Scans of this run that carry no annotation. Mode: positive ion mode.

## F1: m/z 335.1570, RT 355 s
    m/z=253.2150, I=100
    m/z=254.2168, I=24
    m/z=294.2132, I=19
    m/z=333.2079, I=14
    m/z=294.1907, I=12
    m/z=333.3193, I=12
    m/z=279.2012, I=11
    m/z=256.2354, I=11
    m/z=171.0290, I=10
    m/z=272.3368, I=9
    m/z=248.7814, I=9
    m/z=267.1623, I=9
    m/z=332.3607, I=7
    m/z=255.2297, I=7
    m/z=253.9943, I=7
    m/z=257.2208, I=6
    m/z=252.0126, I=6
    m/z=313.1830, I=5
    m/z=215.9221, I=4

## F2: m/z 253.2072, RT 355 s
    m/z=133.1059, I=100
    m/z=181.0202, I=93
    m/z=121.1069, I=87
    m/z=251.1194, I=87
    m/z=171.1385, I=72
    m/z=237.2256, I=67
    m/z=107.0847, I=63
    m/z=235.2127, I=62
    m/z=214.0022, I=55
    m/z=175.0820, I=50
    m/z=198.8747, I=45
    m/z=203.9333, I=23

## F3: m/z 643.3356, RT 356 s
    m/z=253.2138, I=100
    m/z=333.1689, I=31
    m/z=254.2222, I=14
    m/z=504.4315, I=12
    m/z=357.1532, I=12
    m/z=435.3343, I=12
    m/z=336.2911, I=11
    m/z=355.1505, I=11
    m/z=227.1215, I=10
    m/z=255.8439, I=9
    m/z=334.1819, I=9
    m/z=333.2017, I=9
    m/z=621.4081, I=9
    m/z=152.9351, I=8
    m/z=573.7431, I=8
    m/z=189.1314, I=8
    m/z=222.1576, I=7
    m/z=623.0514, I=7
    m/z=640.3638, I=7
    m/z=91.0843, I=7
    m/z=337.1105, I=7
    m/z=563.3976, I=7
    m/z=335.1752, I=7
    m/z=211.8792, I=7
    m/z=587.4246, I=7
    m/z=142.9365, I=7
    m/z=351.1642, I=7
    m/z=395.2061, I=7
    m/z=469.2577, I=7
    m/z=358.1695, I=6
    m/z=607.3782, I=6
    m/z=529.3665, I=6
    m/z=307.2347, I=6
    m/z=641.3765, I=6
    m/z=357.8117, I=6
    m/z=581.3672, I=6

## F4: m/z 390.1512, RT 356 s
    m/z=388.3339, I=100
    m/z=349.1333, I=83
    m/z=167.0366, I=57
    m/z=253.2196, I=57
    m/z=269.2536, I=56
    m/z=351.1359, I=56
    m/z=261.1763, I=54
    m/z=358.1393, I=52
    m/z=100.8872, I=46
    m/z=225.1492, I=46
    m/z=243.1578, I=45
    m/z=174.9662, I=43
    m/z=367.1480, I=43
    m/z=388.2418, I=43
    m/z=145.9960, I=43
    m/z=387.2503, I=41
    m/z=138.0207, I=40
    m/z=387.7910, I=39
    m/z=260.1500, I=37
    m/z=215.0983, I=35
    m/z=225.1074, I=35
    m/z=241.1573, I=35
    m/z=388.2852, I=34
    m/z=211.1584, I=33
    m/z=325.1471, I=33
    m/z=367.3122, I=32
    m/z=149.0273, I=32
    m/z=279.2014, I=32
    m/z=374.1909, I=32
    m/z=139.0491, I=31
    m/z=257.1891, I=31
    m/z=376.1647, I=31
    m/z=97.9739, I=29
    m/z=221.1257, I=29
    m/z=350.1245, I=29
    m/z=369.1798, I=28

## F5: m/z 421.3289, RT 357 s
    m/z=355.1559, I=100
    m/z=125.0501, I=39
    m/z=137.1311, I=35
    m/z=372.2448, I=32
    m/z=331.2257, I=31
    m/z=363.3188, I=29
    m/z=145.1026, I=28
    m/z=296.2988, I=27
    m/z=134.1065, I=26
    m/z=398.0157, I=25
    m/z=207.1429, I=24
    m/z=357.2166, I=24
    m/z=356.1567, I=23
    m/z=400.2662, I=23
    m/z=298.3135, I=22
    m/z=363.2454, I=22
    m/z=373.1631, I=22
    m/z=389.2851, I=22
    m/z=126.0492, I=22
    m/z=142.9436, I=21
    m/z=382.1438, I=21
    m/z=415.9622, I=21
    m/z=419.2321, I=21
    m/z=318.2816, I=19
    m/z=383.1249, I=19
    m/z=319.1955, I=19
    m/z=391.2746, I=19
    m/z=364.3425, I=18
    m/z=375.8979, I=18
    m/z=416.7459, I=18
    m/z=275.1982, I=17
    m/z=312.0743, I=16
    m/z=419.2831, I=16
    m/z=362.1917, I=16
    m/z=367.2735, I=15
    m/z=415.1061, I=13

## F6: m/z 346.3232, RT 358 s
    m/z=328.3199, I=100
    m/z=310.3085, I=84
    m/z=289.1501, I=76
    m/z=311.3174, I=58
    m/z=221.2298, I=27
    m/z=289.1732, I=27
    m/z=302.2206, I=27
    m/z=328.9473, I=25
    m/z=342.8293, I=25
    m/z=290.1464, I=24
    m/z=253.2182, I=23
    m/z=329.3205, I=22
    m/z=137.0447, I=21
    m/z=279.7264, I=20
    m/z=95.0836, I=19
    m/z=120.9599, I=19
    m/z=136.9329, I=19
    m/z=303.1139, I=18
    m/z=305.1304, I=18
    m/z=195.9798, I=18
    m/z=326.1881, I=18
    m/z=310.2659, I=17
    m/z=329.1531, I=17
    m/z=104.9920, I=16
    m/z=248.0155, I=15
    m/z=94.8625, I=14
    m/z=270.9356, I=14
    m/z=123.9906, I=13
    m/z=325.7677, I=13

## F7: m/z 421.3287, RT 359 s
    m/z=355.1501, I=100
    m/z=297.9489, I=55
    m/z=356.1675, I=47
    m/z=113.0663, I=42
    m/z=379.2620, I=42
    m/z=370.1317, I=41
    m/z=342.2325, I=40
    m/z=401.1303, I=39
    m/z=402.2472, I=39
    m/z=97.9441, I=39
    m/z=314.3741, I=34
    m/z=318.2784, I=34
    m/z=307.6911, I=33
    m/z=269.8818, I=31
    m/z=385.9305, I=31
    m/z=419.1909, I=31
    m/z=347.0468, I=30
    m/z=357.1561, I=30
    m/z=401.7085, I=30
    m/z=419.2778, I=30
    m/z=114.1163, I=29
    m/z=419.4640, I=29
    m/z=418.2501, I=29
    m/z=377.3342, I=27
    m/z=398.0986, I=27
    m/z=315.1862, I=24
    m/z=360.1790, I=20
    m/z=243.1283, I=18
    m/z=150.9353, I=17
    m/z=296.2988, I=13
    m/z=405.7434, I=13

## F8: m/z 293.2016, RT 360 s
    m/z=275.2008, I=100
    m/z=291.2021, I=88
    m/z=115.8431, I=50
    m/z=277.2361, I=47
    m/z=291.1455, I=45
    m/z=129.0885, I=43
    m/z=110.8806, I=40
    m/z=123.0486, I=36
    m/z=253.0818, I=33
    m/z=276.1974, I=33
    m/z=158.9594, I=30
    m/z=227.1364, I=30
    m/z=286.8756, I=16
    m/z=246.9078, I=8

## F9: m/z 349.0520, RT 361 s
    m/z=346.3367, I=100
    m/z=293.2121, I=60
    m/z=347.3388, I=59
    m/z=347.2051, I=50
    m/z=347.2551, I=39
    m/z=174.1955, I=38
    m/z=241.1498, I=36
    m/z=328.3370, I=35
    m/z=143.0006, I=32
    m/z=335.2624, I=32
    m/z=289.1473, I=32
    m/z=329.3375, I=32
    m/z=333.2793, I=32
    m/z=245.8299, I=31
    m/z=253.2159, I=28
    m/z=273.0664, I=28
    m/z=315.1903, I=27
    m/z=195.1285, I=26
    m/z=265.7361, I=26
    m/z=291.1895, I=24
    m/z=310.3155, I=23
    m/z=329.2043, I=23
    m/z=303.1803, I=22
    m/z=307.1054, I=21
    m/z=253.0689, I=21
    m/z=174.0038, I=19
    m/z=227.0613, I=19
    m/z=237.2008, I=19
    m/z=279.1381, I=18
    m/z=298.9568, I=17
    m/z=290.3004, I=17

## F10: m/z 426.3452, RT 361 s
    m/z=357.1426, I=100
    m/z=307.2676, I=55
    m/z=361.1926, I=47
    m/z=355.1398, I=41
    m/z=405.1510, I=38
    m/z=410.2628, I=37
    m/z=95.0877, I=36
    m/z=327.0735, I=36
    m/z=238.0721, I=31
    m/z=356.1381, I=31
    m/z=357.1755, I=29
    m/z=357.2545, I=26
    m/z=308.2539, I=25
    m/z=369.1374, I=25
    m/z=263.2406, I=23
    m/z=419.1590, I=23
    m/z=424.3335, I=23
    m/z=321.9145, I=21
    m/z=413.1623, I=20
    m/z=424.2433, I=20
    m/z=178.0624, I=10

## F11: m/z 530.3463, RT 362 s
    m/z=238.1458, I=100
    m/z=418.1206, I=76
    m/z=487.3024, I=66
    m/z=229.1353, I=63
    m/z=271.8476, I=63
    m/z=290.1648, I=63
    m/z=354.3413, I=58
    m/z=345.9323, I=56
    m/z=512.3154, I=56
    m/z=417.1241, I=55
    m/z=94.0387, I=53
    m/z=261.1394, I=52
    m/z=429.2551, I=52
    m/z=471.3118, I=47
    m/z=481.2234, I=47
    m/z=530.3489, I=44
    m/z=511.3338, I=42
    m/z=483.1332, I=39
    m/z=502.0513, I=39
    m/z=485.3273, I=35
    m/z=421.1131, I=26
    m/z=414.2715, I=13
    m/z=384.6889, I=8

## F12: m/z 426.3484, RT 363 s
    m/z=357.1460, I=100
    m/z=284.8728, I=55
    m/z=355.1767, I=45
    m/z=370.1432, I=42
    m/z=107.0886, I=41
    m/z=307.2635, I=41
    m/z=288.9248, I=39
    m/z=313.2036, I=37
    m/z=308.2604, I=36
    m/z=109.0957, I=35
    m/z=115.0580, I=33
    m/z=95.0875, I=32
    m/z=211.1232, I=32
    m/z=364.1142, I=32
    m/z=236.9981, I=31
    m/z=358.1344, I=30
    m/z=116.9896, I=29
    m/z=381.2958, I=29
    m/z=301.1110, I=28
    m/z=358.1496, I=28
    m/z=366.2288, I=27
    m/z=200.0182, I=25
    m/z=283.1856, I=24
    m/z=375.7432, I=24
    m/z=390.2552, I=23
    m/z=364.1826, I=22
    m/z=116.9164, I=19
    m/z=344.9442, I=19
    m/z=376.4456, I=14
    m/z=357.4232, I=10
    m/z=398.1861, I=10
    m/z=371.0934, I=8
    m/z=357.7370, I=7

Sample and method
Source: Homo sapiens
MS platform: maXis
Preparation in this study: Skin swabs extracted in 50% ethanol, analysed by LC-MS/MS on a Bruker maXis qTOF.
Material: facial skin swab
Time: day 1
Title: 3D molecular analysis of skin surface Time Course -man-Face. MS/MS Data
